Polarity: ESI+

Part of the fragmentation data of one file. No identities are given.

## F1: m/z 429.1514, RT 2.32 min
	110.8600 59
	113.8684 67
	119.9991 66
	220.0153 100
	424.9688 68

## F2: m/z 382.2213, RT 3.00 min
	57.0808 76
	71.9475 71
	209.8308 81
	271.1306 100

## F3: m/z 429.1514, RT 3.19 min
	71.8828 38
	188.0930 44
	304.2449 65
	429.1521 100

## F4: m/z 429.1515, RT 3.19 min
	179.2136 66
	220.0164 100
	271.1641 78
	365.0251 80

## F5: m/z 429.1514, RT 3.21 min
	72.0393 60
	117.8627 59
	198.8209 62
	304.2693 65
	340.9946 63
	429.1521 100

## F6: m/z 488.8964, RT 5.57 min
	122.2177 1
	488.8962 100

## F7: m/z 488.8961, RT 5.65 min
	488.8961 100
